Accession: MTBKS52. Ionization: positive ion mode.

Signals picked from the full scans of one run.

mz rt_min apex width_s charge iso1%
114.019 1.48 4.1e0 3 - -
125.026 1.49 9.0e1 4 - -
405.992 1.49 7.7e1 4 - -
450.983 1.49 7.5e1 2 - -
227.024 1.49 6.6e1 4 - -
123.011 1.49 3.2e1 4 - -
440.003 1.50 4.5e1 4 - -
407.015 1.50 2.8e1 4 - -
158.015 1.50 1.1e1 7 - -
440.988 1.51 9.3e1 3 - -
111.010 1.51 9.3e1 4 - -
437.005 1.51 1.6e1 3 - -
163.087 1.51 1.3e1 4 - -
338.094 1.51 7.2e1 3 - -
673.188 1.51 6.5e1 4 1 36
147.033 1.51 5.3e1 3 - -
406.140 1.51 2.9e1 3 - -
332.127 1.53 1.1e1 4 - -
113.963 1.54 3.0e1 3 - -
188.088 1.56 1.2e1 5 - -
201.962 1.56 1.5e1 2 - -
158.963 1.57 4.4e1 7 - -
113.967 1.58 3.6e1 4 - -
130.054 1.59 4.6e1 7 - -
114.968 1.60 1.0e1 9 - -
184.967 1.60 6.1e0 4 - -
263.956 1.62 7.4e0 6 - -
105.933 1.62 4.1e0 5 - -
133.062 1.62 4.1e0 3 - -
163.101 1.62 1.0e1 5 - -
228.977 1.63 4.9e1 4 - -
114.087 1.63 4.1e0 4 - -
308.079 1.63 3.1e0 3 - -
139.949 1.63 3.0e0 5 - -
139.013 1.65 2.3e1 4 - -
151.958 1.65 3.0e0 4 - -
613.114 1.66 3.0e0 5 - -
121.061 1.67 9.1e0 4 - -
112.961 1.67 6.1e0 3 - -
140.995 1.67 4.2e0 5 - -
133.945 1.67 2.0e0 4 - -
158.967 1.70 5.1e1 16 - -
386.094 1.70 4.1e0 4 - -
137.968 1.70 4.1e0 6 - -
130.973 1.71 3.4e1 4 - -
313.568 1.71 5.1e0 5 - -
230.951 1.71 2.0e0 3 - -
112.965 1.73 5.1e0 3 - -
140.992 1.73 2.0e0 3 - -
117.941 1.74 2.2e1 3 - -
115.952 1.74 6.6e0 5 - -
396.032 1.74 5.1e0 3 - -
231.963 1.75 4.1e0 3 - -
101.033 1.77 9.6e0 7 - -
128.954 1.78 3.8e1 6 - -
381.096 1.78 1.1e1 5 - -
152.053 1.78 8.1e0 3 - -
130.053 1.79 6.6e1 5 - -
113.967 1.79 3.4e1 8 - -
322.594 1.80 8.3e1 4 - -
514.134 1.80 6.9e1 5 - -
349.058 1.80 1.6e1 4 - -
154.992 1.81 1.1e1 4 - -
219.136 1.81 8.1e0 4 - -
341.997 1.81 4.1e0 3 - -
115.036 1.82 9.7e0 5 - -
113.036 1.83 9.3e1 3 - -
143.956 1.83 1.1e1 3 - -
142.971 1.83 6.8e0 4 - -
130.966 1.83 4.1e1 7 - -
111.030 1.83 1.0e1 5 - -
117.936 1.83 6.1e0 5 - -
111.976 1.84 8.1e0 6 - -
420.174 1.85 1.0e1 3 - -
147.047 1.86 9.4e1 4 - -
166.065 1.86 5.3e1 3 - -
275.582 1.86 2.3e1 4 - -
123.047 1.87 9.3e1 4 - -
261.036 1.87 1.2e1 4 - -
199.943 1.87 1.0e1 2 - -
269.564 1.87 7.1e0 3 - -
355.076 1.88 6.8e1 3 - -
114.966 1.89 7.1e0 5 - -
152.060 1.89 5.9e1 4 - -
115.968 1.90 1.0e1 4 - -
143.038 1.91 9.1e0 4 - -
102.092 1.91 4.2e0 4 - -
141.960 1.92 5.6e1 3 - -
129.032 1.94 5.1e0 4 - -
133.109 1.95 1.6e1 3 - -
129.040 1.95 8.1e0 5 - -
143.955 2.00 8.4e0 4 - -
133.109 2.03 5.6e1 4 - -
142.965 2.05 6.1e0 7 - -
281.043 2.06 4.1e0 5 - -
307.076 2.07 8.1e0 4 - -
130.972 2.08 3.8e1 16 - -
112.962 2.08 9.6e0 3 - -
193.927 2.08 5.1e0 3 - -
171.114 2.09 5.1e0 2 - -
114.077 2.10 1.4e1 7 - -
100.505 2.10 5.9e0 6 - -
149.959 2.11 8.1e0 3 - -
113.966 2.11 5.8e1 19 - -
100.006 2.11 3.0e0 6 - -
267.109 2.13 6.4e0 5 - -
201.033 2.13 2.0e0 5 - -
141.965 2.14 5.7e1 10 - -
113.021 2.16 2.6e0 4 - -
123.043 2.16 1.1e1 2 - -
151.042 2.16 8.1e0 2 - -
120.088 2.16 7.1e0 3 - -
114.072 2.18 1.9e1 2 - -
130.050 2.18 5.1e0 9 - -
221.093 2.20 1.5e1 3 - -
130.969 2.21 4.2e1 7 - -
201.128 2.22 4.1e0 5 - -
177.104 2.24 2.1e1 3 - -
114.971 2.24 1.7e1 7 - -
160.080 2.25 7.8e1 5 - -
117.944 2.25 1.2e1 4 - -
288.224 2.25 4.1e0 6 - -
335.136 2.26 3.8e1 3 - -
111.027 2.26 1.7e1 3 - -
115.973 2.27 7.1e0 5 - -
115.965 2.27 7.3e0 7 - -
349.111 2.27 3.0e0 2 - -
111.981 2.28 1.1e1 3 - -
102.094 2.28 7.1e0 5 - -
112.960 2.29 1.2e1 4 - -
156.968 2.29 9.1e0 2 - -
221.059 2.29 6.1e0 4 - -
163.945 2.29 4.1e0 2 - -
157.143 2.29 4.1e0 2 - -
538.136 2.30 6.1e1 3 - -
169.982 2.31 9.1e0 4 - -
147.073 2.31 7.1e0 4 - -
185.039 2.31 6.1e0 3 - -
388.209 2.32 2.5e1 2 - -
159.972 2.32 7.1e0 4 - -
331.206 2.33 1.1e1 5 - -
143.043 2.33 4.8e0 6 - -
164.095 2.33 2.0e0 3 - -
114.082 2.34 8.1e0 4 - -
110.023 2.34 6.1e0 3 - -
137.061 2.34 3.0e0 4 - -
208.938 2.37 4.1e0 5 - -
124.963 2.37 2.0e0 6 - -
102.093 2.38 1.3e1 2 - -
111.970 2.38 9.1e0 2 - -
163.100 2.38 8.1e0 6 - -
281.046 2.38 3.0e0 4 - -
141.963 2.38 4.9e1 20 - -
115.972 2.38 1.2e1 4 - -
156.975 2.38 8.1e0 5 - -
263.060 2.38 5.1e0 3 - -
157.030 2.39 7.7e0 4 - -
126.969 2.39 5.1e0 4 - -
142.961 2.39 4.1e0 3 - -
834.235 2.39 2.0e0 6 - -
398.190 2.39 2.0e0 6 - -
130.971 2.40 4.7e1 6 - -
137.079 2.40 2.0e0 4 - -
111.022 2.42 2.2e1 4 - -
143.076 2.43 9.1e0 4 - -
137.974 2.43 7.1e0 4 - -
145.054 2.44 4.1e0 4 - -
112.017 2.44 7.1e0 3 - -
322.086 2.44 7.1e0 4 - -
100.504 2.48 5.1e0 6 - -
130.015 2.48 5.1e0 4 - -
158.010 2.49 6.1e0 3 - -
130.075 2.49 5.1e0 3 - -
130.969 2.49 5.4e1 5 - -
111.029 2.49 2.8e1 8 - -
139.038 2.51 6.4e0 4 - -
129.952 2.51 3.0e0 6 - -
114.078 2.52 1.9e1 7 - -
145.939 2.52 1.4e1 5 - -
112.958 2.53 1.2e1 4 - -
107.044 2.53 9.5e0 4 - -
413.221 2.53 2.0e0 6 - -
168.114 2.55 1.2e1 3 - -
166.164 2.55 3.0e0 4 - -
158.966 2.56 8.4e1 32 - -
137.063 2.57 3.3e1 3 - -
163.106 2.57 7.1e0 3 - -
135.068 2.58 5.1e0 4 - -
221.082 2.59 9.1e0 3 - -
156.967 2.59 6.1e0 4 - -
128.954 2.60 4.4e1 22 - -
121.970 2.60 2.6e0 5 - -
141.965 2.62 5.3e1 2 - -
112.956 2.62 1.0e1 5 - -
111.982 2.62 9.2e0 4 - -
101.045 2.62 3.0e0 6 - -
118.084 2.62 2.0e0 5 - -
113.965 2.63 5.1e1 14 - -
100.512 2.63 8.1e0 4 - -
185.136 2.64 1.1e1 4 - -
117.091 2.64 4.1e0 3 - -
115.968 2.65 1.5e1 11 - -
382.171 2.66 3.1e1 3 - -
155.032 2.66 2.4e1 3 - -
171.987 2.66 7.6e0 5 - -
102.091 2.66 8.1e0 3 - -
175.062 2.66 5.1e0 4 - -
441.161 2.68 3.7e1 2 - -
111.022 2.68 2.5e1 12 - -
332.109 2.69 3.0e0 3 - -
139.988 2.70 5.7e0 4 - -
308.098 2.71 5.4e1 4 - -
221.133 2.71 4.7e1 2 - -
133.059 2.73 2.0e0 6 - -
516.234 2.74 1.0e1 4 - -
158.966 2.75 8.7e1 7 - -
113.966 2.75 5.5e1 19 - -
111.975 2.75 1.1e1 5 - -
359.209 2.75 4.1e0 2 - -
487.735 2.77 4.1e0 4 - -
114.077 2.78 1.2e1 10 - -
322.096 2.78 4.1e0 5 - -
107.958 2.78 3.0e0 5 - -
115.085 2.78 3.0e0 5 - -
111.019 2.79 1.7e1 7 - -
117.936 2.81 5.1e0 4 - -
358.191 2.81 4.1e0 5 - -
117.926 2.82 4.2e0 5 - -
147.065 2.82 3.0e0 4 - -
141.967 2.83 4.0e1 6 - -
153.125 2.83 2.0e0 5 - -
259.046 2.84 3.4e1 4 - -
202.942 2.84 7.1e0 3 - -
193.933 2.84 6.1e0 2 - -
177.085 2.84 3.0e0 5 - -
359.146 2.84 2.0e0 4 - -
186.960 2.85 2.8e1 8 - -
189.125 2.85 2.3e1 2 - -
159.041 2.85 1.4e1 3 - -
339.078 2.85 5.1e0 3 - -
437.156 2.85 2.0e0 4 - -
128.957 2.88 5.3e1 7 - -
100.504 2.88 5.1e0 7 - -
140.050 2.88 3.0e0 3 - -
326.190 2.88 3.0e0 5 - -
131.963 2.90 6.1e0 3 - -
147.059 2.90 4.9e0 5 - -
130.972 2.91 5.8e1 26 - -
158.006 2.91 1.0e1 5 - -
169.982 2.93 9.2e0 7 - -
182.975 2.94 1.5e1 5 - -
112.953 2.94 1.0e1 3 - -
116.069 2.94 7.1e0 4 - -
102.088 2.95 6.1e0 6 - -
157.032 2.95 4.1e0 5 - -
111.021 2.96 2.7e1 7 - -
114.082 2.96 1.0e1 4 - -
137.988 2.98 9.0e0 3 - -
157.998 2.98 8.3e0 2 - -
101.042 2.98 5.1e0 4 - -
176.954 2.98 4.1e0 3 - -
112.958 3.00 1.1e1 6 - -
155.980 3.00 3.0e0 4 - -
112.968 3.01 1.5e1 4 - -
117.937 3.02 1.3e1 7 - -
115.968 3.02 1.3e1 8 - -
145.941 3.03 1.3e1 4 - -
114.972 3.03 1.2e1 3 - -
113.025 3.04 4.8e0 4 - -
111.026 3.04 2.8e1 11 - -
231.176 3.07 5.8e1 4 - -
117.963 3.08 5.1e0 6 - -
112.013 3.09 1.6e1 4 - -
145.917 3.09 9.1e0 4 - -
186.960 3.10 2.9e1 4 - -
102.093 3.13 1.2e1 5 - -
137.074 3.16 3.0e0 4 - -
149.040 3.17 6.1e0 7 - -
110.021 3.19 7.1e0 5 - -
159.083 3.20 1.2e1 3 - -
113.969 3.20 5.2e1 4 1 17
140.037 3.21 9.4e0 3 - -
114.080 3.22 1.1e1 4 - -
114.975 3.23 1.2e1 7 - -
100.511 3.23 9.2e0 5 - -
166.082 3.23 7.1e0 6 - -
182.968 3.24 9.1e0 6 - -
113.965 3.27 6.3e1 5 - -
394.198 3.28 5.1e0 4 - -
186.964 3.29 3.1e1 7 - -
130.967 3.30 5.0e1 6 - -
114.964 3.31 8.1e0 4 - -
171.074 3.31 1.6e1 3 - -
113.964 3.36 6.3e1 7 - -
128.954 3.36 5.4e1 17 - -
114.074 3.37 1.4e1 5 - -
102.097 3.37 9.1e0 3 - -
111.983 3.38 1.4e1 5 - -
141.960 3.39 3.4e1 6 - -
126.959 3.39 6.1e0 4 - -
743.215 3.40 9.0e0 5 - -
155.011 3.41 8.6e0 4 - -
186.956 3.42 3.1e1 9 - -
112.014 3.42 1.3e1 5 - -
148.055 3.42 8.6e0 2 - -
145.934 3.43 1.5e1 7 - -
128.958 3.44 4.8e1 7 - -
111.993 3.45 2.0e1 7 - -
128.953 3.49 6.0e1 12 - -
433.241 3.49 9.2e0 4 - -
111.025 3.50 3.0e1 3 - -
227.189 3.51 4.9e0 4 - -
100.512 3.52 1.0e1 9 - -
111.982 3.53 2.4e1 4 - -
114.972 3.55 1.1e1 11 - -
156.974 3.55 7.6e0 4 - -
438.193 3.56 8.6e1 4 - -
141.961 3.56 3.7e1 5 - -
130.971 3.57 4.9e1 6 - -
457.127 3.57 2.7e1 5 - -
114.075 3.57 9.1e0 6 - -
112.963 3.58 1.3e1 9 - -
607.599 3.59 4.9e1 2 - -
603.142 3.60 7.6e1 3 - -
1161.300 3.60 7.6e1 4 - -
634.076 3.60 4.1e1 2 - -
157.025 3.60 5.1e0 4 - -
349.127 3.61 9.1e0 5 - -
141.966 3.62 4.2e1 8 - -
177.063 3.64 9.1e1 5 - -
107.074 3.64 4.1e0 4 - -
727.206 3.65 2.7e1 3 - -
113.968 3.66 5.6e1 26 - -
112.020 3.68 1.9e1 2 - -
112.963 3.69 9.6e0 3 - -
111.022 3.73 3.0e1 5 - -
158.009 3.74 1.0e1 5 - -
102.094 3.74 9.1e0 6 - -
141.962 3.75 4.0e1 3 - -
100.506 3.75 9.1e0 5 - -
113.966 3.76 7.1e1 17 - -
114.074 3.78 1.0e1 7 - -
558.291 3.80 1.1e1 3 - -
556.226 3.80 9.1e0 4 - -
137.967 3.80 4.1e0 5 - -
613.160 3.81 7.0e1 5 - -
406.177 3.81 6.4e1 5 - -
680.086 3.81 4.9e1 3 - -
579.115 3.81 3.5e1 4 - -
681.101 3.81 2.3e1 6 - -
588.597 3.81 7.8e0 5 - -
128.957 3.82 5.8e1 11 - -
141.962 3.83 4.6e1 6 - -
111.986 3.83 1.6e1 6 - -
474.251 3.83 8.1e0 4 - -
111.024 3.84 3.2e1 4 - -
155.001 3.84 9.4e0 5 - -
406.173 3.85 6.4e1 4 - -
613.152 3.86 9.6e1 5 - -
1215.323 3.86 1.1e1 4 - -
584.160 3.86 6.6e1 7 - -
110.017 3.88 7.9e0 10 - -
677.119 3.88 7.1e0 5 - -
620.097 3.89 1.7e1 4 - -
169.970 3.90 8.1e0 6 - -
156.964 3.90 5.1e0 7 - -
233.087 3.92 8.1e1 2 - -
659.175 3.92 1.4e1 4 - -
667.093 3.92 2.9e1 5 - -
112.016 3.92 1.5e1 5 - -
643.157 3.93 8.6e1 4 - -
112.022 3.94 7.7e0 6 - -
114.970 3.96 1.3e1 7 - -
113.966 3.98 5.4e1 12 - -
111.018 3.98 3.0e1 6 - -
765.850 3.98 6.1e0 4 - -
608.168 3.98 4.1e0 4 - -
596.177 3.99 5.7e1 4 - -
141.968 3.99 4.5e1 3 - -
102.094 3.99 7.8e0 10 - -
337.059 4.00 8.4e1 5 - -
128.957 4.00 5.1e1 11 - -
163.102 4.01 7.1e0 4 - -
652.815 4.02 8.6e1 3 - -
337.067 4.02 8.2e1 3 - -
443.135 4.02 2.9e1 3 - -
112.954 4.02 8.1e0 4 - -
156.969 4.03 1.4e1 3 - -
114.067 4.05 9.1e0 4 - -
159.972 4.05 6.1e0 4 - -
115.971 4.07 1.4e1 6 - -
141.967 4.08 3.3e1 5 - -
438.991 4.08 2.7e1 4 - -
611.183 4.10 6.8e1 3 - -
431.099 4.12 4.7e1 4 - -
114.974 4.12 1.1e1 5 - -
158.964 4.14 8.2e1 8 - -
141.056 4.14 1.9e1 4 - -
1183.233 4.16 8.6e1 3 - -
664.084 4.16 4.6e1 4 - -
